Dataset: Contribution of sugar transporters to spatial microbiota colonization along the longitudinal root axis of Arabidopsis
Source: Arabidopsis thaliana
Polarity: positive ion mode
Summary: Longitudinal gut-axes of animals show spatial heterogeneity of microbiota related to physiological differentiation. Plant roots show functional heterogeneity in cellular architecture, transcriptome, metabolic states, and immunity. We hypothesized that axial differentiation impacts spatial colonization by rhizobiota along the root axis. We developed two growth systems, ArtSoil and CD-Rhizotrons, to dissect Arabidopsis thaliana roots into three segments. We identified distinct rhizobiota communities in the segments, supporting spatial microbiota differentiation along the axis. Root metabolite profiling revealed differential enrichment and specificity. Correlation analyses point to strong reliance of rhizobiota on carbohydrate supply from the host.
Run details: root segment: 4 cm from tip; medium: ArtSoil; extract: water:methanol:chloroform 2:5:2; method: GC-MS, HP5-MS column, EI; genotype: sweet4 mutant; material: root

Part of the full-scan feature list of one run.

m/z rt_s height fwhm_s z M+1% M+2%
87.0 1094 2.9e3 5 - - -
295.1 1094 1.5e4 2 1 33 19
415.0 1094 8.2e3 2 1 41 29
206.1 1094 2.9e3 2 - - -
280.1 1094 1.7e3 2 - - -
505.2 1094 9.2e3 2 1 35 16
267.0 1094 8.3e3 2 1 30 20
369.1 1094 7.7e3 2 1 33 22
401.0 1094 6.6e3 2 1 40 -
327.0 1094 6.0e3 2 1 35 28
325.0 1094 5.0e3 2 - - -
265.0 1094 4.5e3 2 - - -
433.1 1094 3.6e3 2 1 34 17
279.0 1094 3.4e3 2 - - -
145.0 1094 3.2e3 2 - - -
399.0 1094 3.2e3 2 1 34 -
339.0 1094 2.9e3 2 1 33 -
461.0 1094 2.5e3 2 1 34 -
403.0 1094 2.5e3 2 1 34 -
325.9 1094 2.1e3 1 - - -
169.0 1094 1.9e3 3 - - -
489.1 1094 1.9e3 2 1 50 -
265.9 1094 1.7e3 2 - - -
205.1 1094 9.4e3 2 - - -
97.0 1094 3.0e3 4 - - -
475.0 1094 2.8e3 2 1 44 -
333.1 1094 1.9e3 3 - - -
157.0 1094 1.8e3 4 - - -
263.0 1094 1.7e3 2 - - -
191.0 1095 1.6e4 2 1 24 19
103.0 1095 9.0e3 3 1 14 -
319.1 1095 4.7e3 2 1 32 23
305.1 1095 3.9e3 2 - - -
84.0 1095 2.3e3 4 - - -
306.1 1095 1.7e3 2 - - -
331.1 1095 9.4e3 2 - - -
204.1 1095 7.8e3 3 - - -
259.1 1095 5.2e3 2 1 24 12
307.1 1095 5.1e3 2 1 33 19
421.2 1095 4.6e3 2 1 40 23
262.1 1095 4.4e3 2 - - -
189.0 1095 3.0e3 3 - - -
332.1 1095 3.6e3 2 - - -
387.1 1096 1.8e3 3 - - -
117.0 1102 6.0e3 3 - - -
145.0 1102 2.2e3 2 - - -
369.3 1102 3.4e3 2 1 30 15
218.1 1102 4.1e3 3 - - -
404.1 1103 1.7e3 2 - - -
319.1 1105 2.6e3 2 - - -
262.1 1105 2.1e3 2 - - -
307.1 1105 2.9e3 2 1 28 18
307.1 1108 1.7e3 2 - - -
259.1 1108 2.0e3 2 - - -
205.1 1108 3.0e3 2 - - -
331.1 1111 3.1e3 2 - - -
197.0 1111 2.6e3 2 - - -
315.1 1113 1.4e4 2 1 27 17
299.0 1113 1.3e4 2 1 22 18
246.1 1113 1.9e3 2 - - -
192.0 1113 1.7e3 5 - - -
387.1 1113 7.3e3 2 1 32 -
389.1 1113 3.6e3 2 1 32 21
343.1 1113 1.8e3 2 - - -
305.1 1113 2.0e3 3 - - -
332.1 1114 1.8e3 2 - - -
91.0 1116 5.1e3 2 - - -
245.0 1116 1.9e3 2 - - -
221.1 1118 4.2e3 2 - - -
204.1 1119 6.2e3 2 - - -
361.1 1119 2.0e3 2 - - -
245.1 1122 1.9e3 2 - - -
201.1 1123 1.8e3 2 - - -
97.0 1124 2.1e3 44 - - -
430.2 1126 6.7e3 1 1 38 17
360.1 1126 5.2e3 2 - - -
205.1 1126 4.8e3 2 - - -
520.3 1126 3.4e3 2 - - -
245.1 1126 3.0e3 2 - - -
361.1 1126 2.1e3 2 - - -
521.2 1126 1.9e3 2 1 44 -
401.1 1126 1.8e3 2 1 32 25
165.1 1133 6.6e3 2 1 19 -
204.1 1137 1.0e4 2 - - -
361.2 1137 5.3e3 2 1 37 15
206.0 1137 1.7e3 2 - - -
204.1 1140 1.0e4 2 - - -
273.1 1142 3.9e3 2 1 26 -
363.2 1142 2.9e3 2 - - -
157.0 1142 2.6e3 2 - - -
245.1 1142 1.9e3 2 - - -
383.3 1142 3.2e3 1 1 35 14
117.0 1143 6.5e3 4 - - -
116.0 1143 2.5e3 3 - - -
103.0 1146 1.1e4 2 1 13 -
243.1 1146 7.8e3 2 1 27 -
289.1 1146 4.7e3 2 1 27 30
84.0 1146 4.3e3 2 - - -
100.1 1146 4.2e3 2 - - -
156.0 1146 3.1e3 2 - - -
